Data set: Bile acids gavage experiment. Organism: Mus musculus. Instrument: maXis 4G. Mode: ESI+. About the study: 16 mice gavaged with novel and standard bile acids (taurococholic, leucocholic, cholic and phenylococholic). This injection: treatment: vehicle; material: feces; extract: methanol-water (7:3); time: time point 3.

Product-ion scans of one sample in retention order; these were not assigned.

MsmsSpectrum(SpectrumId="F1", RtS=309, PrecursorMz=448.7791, ions=[(119.0885, 4), (145.1031, 5), (147.1172, 4), (159.1184, 12), (161.1338, 8), (175.1480, 4), (255.2100, 4), (337.2472, 7), (343.2563, 5), (355.2582, 47), (356.2660, 12), (373.2720, 12), (374.2743, 5), (391.2801, 4), (411.2191, 5), (419.2686, 4), (429.2267, 21), (430.2302, 9), (437.2657, 5), (446.2744, 7), (447.2387, 100)])

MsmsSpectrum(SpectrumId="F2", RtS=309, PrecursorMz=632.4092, ions=[(177.0549, 4), (213.1677, 5), (215.1374, 3), (225.1116, 5), (245.1483, 3), (337.2519, 16), (351.1342, 4), (353.2504, 5), (355.2611, 71), (356.2620, 19), (369.1315, 4), (373.2741, 49), (374.2700, 6), (375.2740, 4), (379.2957, 4), (391.2863, 15), (392.2888, 6), (410.2465, 4), (429.2305, 4), (431.2729, 34), (432.2815, 9), (447.2380, 8), (465.2442, 7), (483.2579, 5), (518.2966, 3), (520.2612, 7), (534.2162, 5), (536.2300, 14), (537.2397, 7), (596.8962, 3), (605.3890, 5), (614.4037, 9), (622.4246, 5), (623.3842, 4), (630.3754, 3), (632.4121, 100)])

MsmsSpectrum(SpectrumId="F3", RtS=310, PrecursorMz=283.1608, ions=[(105.0752, 20), (107.0925, 20), (119.0881, 15), (121.1056, 22), (128.0631, 13), (133.1044, 18), (135.1210, 33), (147.1189, 29), (149.1366, 21), (159.1196, 37), (161.1361, 27), (164.0850, 16), (173.1325, 32), (175.1472, 23), (179.0992, 14), (193.0452, 19), (196.0902, 18), (197.1139, 19), (199.1004, 16), (206.1142, 43), (213.1568, 13), (215.1215, 80), (217.0753, 15), (220.1212, 15), (224.1251, 100), (233.1278, 16), (237.1636, 16), (251.0943, 22), (253.1101, 14), (255.2139, 13), (257.0793, 13), (257.1038, 14), (259.0990, 13), (269.1073, 34), (269.1893, 20), (271.1189, 29)])

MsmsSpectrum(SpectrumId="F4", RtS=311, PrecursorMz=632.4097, ions=[(159.1204, 6), (167.0724, 5), (195.1389, 5), (225.1072, 7), (241.1940, 6), (247.1682, 5), (255.2161, 7), (337.2495, 10), (338.2609, 6), (346.2592, 6), (355.2613, 100), (356.2628, 27), (357.2699, 6), (373.2736, 31), (374.2693, 11), (391.2797, 24), (392.2781, 13), (410.7594, 5), (418.2048, 5), (427.2047, 5), (428.2683, 7), (431.2761, 14), (432.2425, 7), (435.2412, 7), (447.2553, 7), (465.2561, 11), (484.2590, 6), (520.2728, 11), (528.7742, 5), (534.2241, 21), (536.2318, 25), (537.2488, 10), (597.2229, 7), (629.3914, 7), (630.4227, 6), (632.4133, 30)])

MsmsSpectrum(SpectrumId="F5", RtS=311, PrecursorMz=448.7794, ions=[(105.0733, 6), (119.0928, 6), (145.1029, 13), (147.1181, 14), (151.0766, 6), (159.1140, 18), (173.1372, 9), (174.1405, 5), (185.1389, 5), (187.1492, 5), (195.1385, 17), (213.1611, 6), (215.1879, 5), (216.1065, 10), (221.1524, 8), (232.0999, 6), (241.1963, 5), (249.1843, 5), (313.2130, 5), (319.2384, 9), (335.2333, 6), (353.2452, 7), (355.2598, 80), (356.2654, 26), (371.2597, 5), (373.2729, 15), (374.1791, 5), (374.2719, 7), (410.2565, 7), (412.2191, 5), (428.2678, 10), (429.2245, 20), (430.2316, 6), (446.2715, 8), (447.1685, 7), (447.2379, 100)])

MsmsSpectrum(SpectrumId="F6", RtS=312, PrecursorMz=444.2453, ions=[(83.0569, 9), (85.0922, 7), (93.0769, 7), (109.1055, 22), (113.0120, 7), (117.0746, 8), (118.0926, 10), (120.0837, 16), (122.0658, 11), (127.0644, 8), (138.0949, 100), (139.1000, 24), (145.1013, 18), (147.1202, 8), (148.0705, 9), (159.0838, 8), (173.1373, 10), (177.0614, 7), (187.1395, 7), (195.0869, 7), (207.1489, 19), (213.1677, 9), (216.1072, 9), (226.1085, 7), (228.0513, 7), (251.1754, 32), (253.0647, 9), (259.1210, 9), (269.1158, 8), (285.1327, 11), (285.2207, 7), (299.0273, 9), (311.2177, 7), (322.0830, 8), (404.2520, 7), (429.2393, 7)])

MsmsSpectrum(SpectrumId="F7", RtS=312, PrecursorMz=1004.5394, ions=[(147.0392, 8), (170.0916, 6), (174.0679, 7), (245.1327, 6), (246.1330, 7), (346.2792, 7), (355.2604, 7), (375.2751, 7), (407.0996, 7), (413.2676, 7), (431.2631, 9), (462.2658, 85), (463.2659, 31), (464.2781, 8), (466.3116, 8), (478.2638, 16), (479.2602, 8), (480.2776, 80), (481.2760, 18), (482.2677, 11), (496.2874, 7), (498.2847, 100), (499.2876, 30), (500.2866, 12), (518.3124, 6), (536.2396, 9), (539.2693, 8), (578.2652, 8), (592.2614, 7), (594.2964, 8), (596.2463, 8), (596.2899, 7), (618.2342, 7), (785.3972, 7), (795.8662, 7), (943.9946, 24)])

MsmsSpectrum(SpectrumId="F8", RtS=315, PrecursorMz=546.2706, ions=[(85.0343, 21), (95.0905, 7), (111.0503, 4), (116.0750, 10), (123.0487, 26), (135.1206, 8), (137.0585, 5), (144.1021, 12), (147.0443, 5), (163.0793, 7), (205.1621, 7), (213.1050, 4), (229.1523, 5), (263.1325, 4), (266.0418, 4), (275.1983, 5), (277.2222, 14), (280.1533, 5), (305.2076, 36), (306.2122, 14), (315.7797, 5), (323.2077, 5), (337.1064, 5), (383.1542, 5), (407.2371, 11), (408.2530, 4), (422.1524, 5), (466.3119, 100), (467.3152, 24), (507.2359, 4), (510.2685, 5), (527.2973, 5), (529.2971, 5), (543.2513, 7), (543.3314, 7), (546.2658, 5)])

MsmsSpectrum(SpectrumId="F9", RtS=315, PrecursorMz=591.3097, ions=[(117.0723, 6), (120.0864, 5), (133.0997, 4), (149.1006, 6), (164.1119, 4), (172.9463, 4), (175.1091, 4), (177.0561, 12), (180.1060, 19), (183.0285, 28), (201.0360, 15), (208.0609, 5), (213.9668, 4), (249.1662, 5), (257.1677, 6), (297.1799, 5), (301.1173, 5), (301.1525, 6), (303.1693, 16), (335.2314, 9), (345.1439, 33), (346.1419, 7), (355.2686, 7), (385.0539, 4), (402.2755, 4), (413.2106, 6), (413.2634, 100), (414.2719, 30), (415.2672, 6), (431.2729, 12), (432.2800, 7), (447.2335, 8), (460.2336, 5), (500.2117, 6), (534.2326, 4), (591.3098, 19)])

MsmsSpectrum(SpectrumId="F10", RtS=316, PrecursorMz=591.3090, ions=[(95.0914, 7), (112.0936, 7), (120.0820, 13), (121.1050, 9), (180.1005, 32), (183.0270, 13), (185.1315, 11), (201.0390, 8), (213.9722, 9), (217.1583, 7), (220.0742, 9), (220.1063, 10), (257.1682, 9), (279.1868, 8), (293.2067, 8), (301.1025, 8), (301.1483, 9), (303.1779, 9), (335.2372, 18), (343.1608, 14), (344.1694, 12), (345.1404, 8), (355.2663, 8), (395.2331, 9), (402.9789, 8), (413.2629, 100), (414.2670, 27), (431.2722, 16), (434.2009, 10), (453.1855, 8), (453.3068, 7), (478.2556, 10), (534.2098, 8), (576.3033, 7), (589.3528, 7), (591.3137, 27)])

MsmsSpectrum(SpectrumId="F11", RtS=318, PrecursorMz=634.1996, ions=[(81.0410, 5), (121.1058, 5), (147.0817, 5), (190.9517, 16), (195.9583, 6), (213.9655, 6), (216.1347, 5), (269.0477, 5), (315.1723, 5), (337.2497, 6), (341.1384, 9), (345.1446, 17), (355.2602, 6), (360.1978, 5), (395.2542, 10), (413.2356, 7), (431.2325, 5), (443.3052, 6), (459.1105, 5), (471.2850, 9), (484.2369, 6), (493.1977, 7), (500.2082, 6), (502.2593, 11), (503.2729, 6), (511.2288, 10), (518.2332, 8), (520.2610, 25), (521.2727, 7), (534.2192, 16), (535.2360, 5), (536.2347, 100), (537.2413, 44), (538.2324, 10), (538.2761, 9), (539.2377, 5)])

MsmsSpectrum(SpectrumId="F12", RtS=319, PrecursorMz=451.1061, ions=[(109.0326, 4), (135.0820, 4), (136.1140, 5), (139.0534, 6), (145.0322, 14), (159.0841, 5), (161.1327, 4), (169.0482, 8), (177.0117, 8), (177.0559, 100), (178.0641, 13), (182.9988, 4), (187.0273, 4), (196.1370, 5), (200.9954, 5), (215.1492, 5), (243.0214, 6), (257.0800, 5), (259.1805, 5), (261.0308, 17), (287.0536, 11), (314.0992, 7), (344.2598, 6), (371.2540, 5), (437.0695, 4), (448.2684, 6), (449.2594, 9)])

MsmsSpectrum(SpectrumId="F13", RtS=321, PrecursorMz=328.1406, ions=[(95.0885, 15), (109.1039, 9), (183.1143, 6), (188.9742, 9), (193.1254, 9), (194.0922, 7), (197.0509, 6), (203.1033, 6), (206.0837, 7), (209.1036, 8), (215.1363, 6), (217.1108, 12), (220.0928, 8), (224.1043, 6), (227.1081, 30), (228.0527, 6), (228.1187, 9), (229.1044, 12), (238.1105, 83), (239.1115, 13), (245.1198, 32), (251.1253, 13), (253.0500, 6), (257.1178, 21), (258.1292, 8), (259.1232, 8), (266.0515, 6), (266.1268, 9), (268.1194, 64), (269.1210, 17), (275.1250, 18), (281.1220, 11), (289.1265, 12), (298.1298, 100), (299.1245, 13), (310.1187, 10)])

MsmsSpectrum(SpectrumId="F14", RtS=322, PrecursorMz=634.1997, ions=[(109.1044, 9), (127.0834, 7), (132.0611, 7), (148.0040, 22), (157.0941, 9), (177.0566, 11), (177.1281, 7), (189.0985, 10), (247.1695, 10), (255.0898, 7), (272.1843, 7), (321.2559, 8), (346.1493, 9), (355.2196, 10), (355.2662, 13), (395.2668, 11), (408.3349, 7), (413.2798, 8), (459.1836, 9), (480.2738, 8), (484.2522, 12), (502.2716, 12), (503.2659, 11), (507.2183, 7), (520.2688, 27), (521.2684, 10), (532.5976, 7), (534.2204, 7), (536.2326, 100), (537.2388, 41), (538.2562, 21), (544.2227, 7), (554.2412, 24), (573.2603, 7), (577.8204, 8), (631.2330, 7)])

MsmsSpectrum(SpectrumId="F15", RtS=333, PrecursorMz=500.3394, ions=[(109.1005, 28), (110.0776, 14), (119.0894, 12), (133.1038, 25), (147.1176, 21), (148.0084, 12), (149.1391, 15), (162.0558, 24), (166.0764, 13), (177.0591, 12), (185.1366, 12), (205.1587, 14), (205.1991, 12), (209.1122, 31), (210.0967, 12), (211.1452, 19), (214.1698, 20), (225.1155, 12), (227.1456, 16), (227.1825, 14), (229.1231, 14), (255.1749, 14), (257.1675, 13), (270.1875, 13), (299.0868, 12), (299.1181, 12), (333.2350, 13), (334.2329, 18), (349.2307, 17), (380.8992, 13), (395.1372, 13), (413.2565, 18), (481.3443, 18), (497.3213, 40), (498.3147, 14), (500.3393, 100)])

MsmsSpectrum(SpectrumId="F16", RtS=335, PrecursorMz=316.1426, ions=[(120.0842, 8), (121.1046, 13), (124.0805, 12), (133.0303, 5), (133.1036, 4), (137.0661, 5), (138.0940, 6), (148.0526, 7), (166.0860, 6), (180.1028, 100), (181.1094, 10), (204.0312, 4), (214.0768, 6), (222.0386, 6), (240.0552, 31), (241.0649, 8), (242.0690, 17), (248.9400, 5), (254.0707, 4), (258.0652, 22), (259.0606, 5), (259.0947, 5), (263.0679, 5), (300.0575, 4)])

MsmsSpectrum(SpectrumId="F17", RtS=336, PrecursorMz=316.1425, ions=[(124.0762, 8), (138.0926, 5), (175.1472, 4), (180.1044, 100), (181.1071, 11), (206.0476, 4), (240.0533, 28), (242.0702, 24), (258.0643, 16)])

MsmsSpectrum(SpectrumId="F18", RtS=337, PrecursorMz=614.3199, ions=[(180.1028, 37), (181.1071, 7), (202.0866, 18), (208.0632, 15), (303.1685, 24), (313.1510, 100), (314.1579, 12), (315.1664, 43), (316.1695, 5), (325.1517, 65), (326.1505, 5), (327.1661, 15), (462.2651, 15), (480.2740, 9), (492.2434, 5), (498.2865, 5), (520.2648, 5)])

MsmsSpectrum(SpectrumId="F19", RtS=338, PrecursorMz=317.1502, ions=[(124.0793, 8), (138.0928, 6), (180.1026, 100), (181.1062, 11), (206.0487, 5), (222.0450, 7), (224.0589, 10), (240.0574, 22), (241.0568, 4), (242.0696, 27), (258.0637, 22)])

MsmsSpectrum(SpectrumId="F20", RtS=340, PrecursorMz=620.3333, ions=[(148.0050, 6), (148.0736, 10), (180.1039, 9), (202.0847, 100), (203.0873, 16), (230.0432, 81), (231.0459, 8), (313.1512, 81), (314.1540, 33), (315.1661, 94), (316.1708, 14), (317.1673, 6), (325.1501, 43), (326.1553, 15), (327.1667, 32), (328.1716, 8), (395.2527, 5), (413.2657, 5), (484.2626, 4), (485.2516, 4), (502.2644, 8), (520.2702, 9), (540.0087, 12), (558.0161, 8), (617.3313, 20), (618.3076, 20), (618.3261, 22)])

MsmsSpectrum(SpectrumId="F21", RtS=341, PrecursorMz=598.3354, ions=[(162.0569, 23), (180.1033, 100), (181.1064, 18), (190.0515, 12), (208.0612, 13), (303.1699, 16), (304.1730, 7), (337.2514, 5), (462.2643, 5)])

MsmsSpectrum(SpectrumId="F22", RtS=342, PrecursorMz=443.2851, ions=[(91.0618, 7), (109.1124, 8), (121.1019, 6), (130.0782, 9), (131.0820, 6), (147.0804, 9), (149.1053, 9), (160.0788, 7), (160.1261, 6), (161.0594, 6), (165.0757, 6), (173.0951, 7), (175.1510, 6), (181.1276, 6), (185.0966, 7), (189.1662, 7), (191.0713, 7), (193.1752, 7), (194.0959, 6), (202.1335, 6), (208.1782, 11), (217.1278, 6), (224.0872, 7), (235.1066, 6), (235.1332, 7), (237.2230, 5), (250.1164, 9), (267.2090, 7), (282.0257, 9), (295.0961, 6), (303.2887, 6), (328.0516, 6), (389.1024, 6), (440.2003, 6), (441.2728, 6), (443.2846, 100)])

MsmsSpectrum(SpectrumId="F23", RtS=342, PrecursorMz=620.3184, ions=[(125.9918, 6), (146.0602, 11), (148.0044, 20), (180.1035, 10), (187.1144, 9), (202.0852, 71), (203.0888, 13), (230.0421, 100), (231.0487, 7), (313.1530, 68), (314.1503, 19), (315.1671, 66), (316.1692, 19), (325.1481, 37), (326.1558, 8), (327.1635, 16), (333.9479, 6), (359.2363, 6), (393.9699, 8), (395.2616, 22), (414.2673, 6), (415.9702, 7), (455.9836, 13), (462.3197, 7), (477.9839, 16), (484.2437, 28), (486.2544, 10), (502.2560, 21), (519.2527, 7), (520.2715, 18), (521.2806, 7), (540.0038, 46), (558.0087, 8), (617.3209, 12), (618.3121, 19), (620.3276, 36)])

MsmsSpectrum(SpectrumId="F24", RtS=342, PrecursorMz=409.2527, ions=[(62.0349, 9), (91.0566, 8), (95.0916, 10), (105.0729, 8), (107.0903, 11), (119.0910, 17), (121.1043, 9), (131.0916, 7), (137.0647, 7), (143.0870, 11), (147.1187, 12), (154.0887, 7), (161.1322, 20), (177.0931, 11), (177.1379, 8), (187.1514, 8), (191.1858, 10), (199.0850, 8), (199.1483, 11), (201.1656, 8), (215.1823, 8), (225.1626, 13), (247.0843, 8), (255.1780, 8), (269.1366, 16), (282.2285, 8), (295.1509, 10), (309.2617, 11), (324.1230, 8), (335.2392, 8), (351.1849, 7), (355.2632, 8), (362.3043, 14), (363.3039, 10), (407.2400, 8), (409.2560, 100)])

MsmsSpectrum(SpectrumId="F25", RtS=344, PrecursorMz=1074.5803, ions=[(133.1040, 5), (147.0489, 6), (187.1468, 5), (244.1278, 100), (245.1317, 15), (246.1361, 5), (263.1427, 16), (333.2636, 5), (357.2145, 12), (462.2320, 6), (569.3326, 5), (570.3384, 6), (577.3040, 6), (620.3195, 5), (688.4235, 4), (716.4016, 12), (717.4077, 8), (812.4522, 6), (831.4692, 18), (832.4607, 4), (832.4995, 5), (833.4827, 6), (959.5341, 6), (976.1605, 5), (1000.0337, 4)])

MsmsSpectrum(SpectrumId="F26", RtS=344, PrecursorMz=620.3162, ions=[(133.1042, 7), (148.0072, 31), (162.0581, 6), (187.1106, 7), (202.0866, 24), (230.0436, 100), (231.0429, 9), (237.1080, 6), (313.1518, 24), (314.1501, 11), (315.1707, 18), (316.1735, 11), (325.1552, 13), (327.1721, 6), (352.9319, 7), (377.2413, 6), (393.9618, 18), (394.9724, 7), (395.2543, 22), (396.2579, 9), (411.2508, 9), (413.9728, 12), (455.9821, 7), (475.9914, 9), (477.9924, 17), (484.2459, 29), (502.2577, 29), (503.2616, 14), (520.2684, 32), (538.2615, 9), (540.0044, 35), (558.0179, 16), (617.3095, 8), (618.3047, 8), (618.3320, 12), (620.3168, 62)])

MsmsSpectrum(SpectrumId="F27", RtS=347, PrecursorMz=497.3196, ions=[(99.0377, 6), (109.1131, 5), (119.0894, 7), (121.1015, 6), (130.0691, 5), (141.0288, 5), (143.0891, 6), (145.1074, 9), (148.0098, 5), (149.1323, 7), (151.0784, 5), (163.1156, 4), (165.0923, 9), (166.1002, 5), (181.0917, 5), (191.0893, 5), (193.1208, 6), (197.1005, 6), (199.1569, 5), (211.1486, 5), (223.1002, 5), (227.1808, 5), (231.0590, 7), (239.1851, 6), (307.2455, 4), (333.2444, 10), (352.1824, 6), (353.1929, 9), (359.2173, 11), (363.1770, 6), (413.2311, 8), (414.2444, 5), (415.2039, 4), (426.1895, 5), (495.3005, 8), (497.3210, 100)])

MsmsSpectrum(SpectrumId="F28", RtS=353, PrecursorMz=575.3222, ions=[(89.0626, 6), (116.0613, 8), (117.0796, 8), (123.0821, 6), (124.1132, 9), (127.0793, 6), (130.0644, 10), (132.1093, 6), (136.0742, 6), (148.0092, 6), (158.0993, 12), (159.0326, 6), (164.1582, 6), (166.0914, 6), (172.1269, 6), (173.1344, 6), (176.1035, 7), (206.1027, 17), (229.1543, 23), (233.1102, 7), (271.1290, 6), (271.1793, 100), (272.1830, 26), (290.0959, 7), (299.1774, 76), (300.1757, 7), (310.1900, 7), (317.1643, 7), (319.1840, 20), (320.1877, 11), (412.2609, 7), (431.2514, 6), (448.2430, 9), (465.2513, 8), (466.2608, 6), (512.1442, 7)])

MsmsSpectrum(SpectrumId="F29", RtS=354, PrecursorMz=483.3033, ions=[(114.0962, 5), (123.0359, 4), (126.0213, 4), (149.0967, 24), (151.0829, 6), (161.1361, 4), (166.0858, 4), (175.1130, 5), (177.0523, 6), (177.1626, 5), (187.1192, 4), (203.0577, 10), (205.1583, 5), (209.1201, 8), (210.1159, 8), (228.0478, 26), (256.0342, 10), (257.0483, 6), (258.1553, 5), (267.1245, 4), (271.1786, 5), (273.2209, 4), (274.0323, 5), (297.2571, 4), (325.1445, 4), (333.2390, 17), (335.1832, 8), (341.1123, 6), (353.1537, 6), (353.1948, 7), (409.3292, 4), (422.2708, 5), (431.2564, 4), (435.2466, 13), (481.2804, 11), (483.3041, 100)])

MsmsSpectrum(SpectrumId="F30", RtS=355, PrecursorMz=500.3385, ions=[(79.0622, 10), (95.0836, 10), (96.0937, 9), (97.1058, 10), (105.0696, 11), (109.1082, 8), (110.0768, 8), (126.0309, 10), (136.0839, 8), (139.1388, 10), (147.0798, 9), (148.0740, 8), (155.0691, 12), (159.1183, 8), (165.0923, 16), (167.1449, 8), (174.1304, 8), (189.1376, 14), (208.0607, 13), (241.1939, 9), (269.1860, 11), (277.1769, 8), (320.2460, 8), (334.2482, 9), (342.2166, 8), (351.1383, 9), (353.2054, 14), (413.2649, 11), (414.6894, 9), (443.8477, 8), (445.2107, 9), (464.2054, 9), (481.3227, 9), (497.3241, 19), (498.3075, 14), (500.3458, 100)])

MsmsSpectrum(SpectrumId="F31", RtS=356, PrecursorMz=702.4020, ions=[(287.1683, 4), (288.1718, 4), (333.1790, 100), (334.1823, 23), (335.1860, 7), (446.2655, 8), (474.2616, 11), (587.3461, 9), (643.9974, 5)])

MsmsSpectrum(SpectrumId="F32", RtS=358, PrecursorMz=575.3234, ions=[(124.1155, 8), (158.0969, 11), (172.1178, 13), (206.1030, 9), (229.1567, 7), (271.1793, 100), (272.1815, 18), (299.1732, 36), (300.1775, 6), (319.1836, 24), (412.2519, 7)])

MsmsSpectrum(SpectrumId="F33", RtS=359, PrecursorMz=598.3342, ions=[(162.0570, 100), (163.0589, 6), (180.1031, 4), (190.0518, 55), (191.0576, 6), (208.0618, 76), (209.0644, 10), (227.1427, 5), (337.2530, 7), (355.2615, 34), (356.2666, 8)])

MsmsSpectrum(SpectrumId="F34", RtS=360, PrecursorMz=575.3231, ions=[(116.0707, 5), (124.1165, 7), (158.0983, 9), (172.1136, 10), (206.0977, 8), (229.1506, 9), (271.1797, 100), (272.1838, 15), (299.1743, 53), (300.1732, 8), (319.1855, 16), (320.1862, 5)])

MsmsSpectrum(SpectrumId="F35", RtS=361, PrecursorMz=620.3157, ions=[(230.0427, 100), (231.0449, 10), (413.2631, 18), (414.2683, 5), (540.0044, 5), (620.3190, 37)])

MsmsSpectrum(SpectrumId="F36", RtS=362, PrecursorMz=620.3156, ions=[(208.0611, 4), (230.0424, 100), (231.0421, 12), (413.2644, 26), (414.2679, 4), (540.0009, 7), (620.3174, 48)])

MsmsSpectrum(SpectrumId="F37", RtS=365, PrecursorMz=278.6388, ions=[(86.1010, 23), (95.0907, 15), (96.0947, 5), (97.9712, 5), (98.9841, 5), (104.1106, 22), (112.9959, 16), (118.9245, 5), (121.1058, 5), (124.9998, 6), (131.0030, 17), (137.0582, 8), (145.1039, 12), (149.0143, 24), (162.9445, 12), (167.0251, 7), (173.0948, 8), (173.1364, 6), (180.9561, 12), (181.0301, 5), (184.0746, 100), (185.0790, 8), (189.0673, 5), (190.9627, 31), (192.9532, 6), (196.0845, 5), (198.9637, 10), (209.0584, 5), (216.9766, 32), (224.1102, 8), (228.9803, 23), (229.0746, 7), (239.9924, 8), (240.1037, 11), (244.0240, 5), (248.1418, 5)])

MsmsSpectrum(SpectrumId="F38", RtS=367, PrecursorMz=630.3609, ions=[(119.0893, 11), (130.0709, 7), (144.1051, 11), (145.1028, 9), (159.1152, 10), (163.0905, 8), (164.1062, 7), (170.0793, 11), (172.1276, 8), (186.0719, 9), (197.1276, 8), (210.1229, 8), (218.1505, 7), (227.1552, 44), (228.1623, 11), (229.1565, 14), (261.1367, 56), (262.1455, 21), (264.1349, 8), (275.2126, 9), (299.1401, 7), (299.2294, 7), (351.1545, 8), (351.2144, 8), (374.2230, 100), (375.2221, 24), (390.1932, 8), (402.1779, 7), (402.2159, 68), (403.2161, 11), (433.1594, 8), (498.2950, 12), (515.2925, 19), (516.3032, 12), (529.2437, 8), (536.2317, 16)])

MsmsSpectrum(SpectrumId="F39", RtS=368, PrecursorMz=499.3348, ions=[(84.9662, 2), (107.0911, 3), (108.0181, 3), (126.0275, 3), (137.1000, 3), (138.0680, 2), (139.0741, 2), (140.0069, 2), (143.0880, 5), (145.0959, 3), (150.0992, 2), (158.0582, 2), (160.0774, 3), (165.0934, 6), (177.0571, 3), (195.0041, 23), (215.0829, 2), (253.1890, 2), (274.1114, 3), (306.2690, 3), (333.2322, 3), (337.1992, 3), (340.0648, 3), (349.2121, 2), (354.1986, 2), (367.2110, 3), (368.2186, 3), (369.1424, 2), (378.1740, 3), (385.2299, 4), (399.2493, 12), (479.3002, 3), (481.3164, 3), (497.2874, 3), (497.3297, 10), (499.3397, 100)])

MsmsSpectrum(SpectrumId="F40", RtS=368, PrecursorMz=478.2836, ions=[(123.0841, 4), (149.0966, 12), (158.1001, 6), (189.1274, 10), (213.1649, 4), (271.1777, 14), (283.2105, 5), (306.2796, 100), (307.2801, 17), (449.2519, 5)])
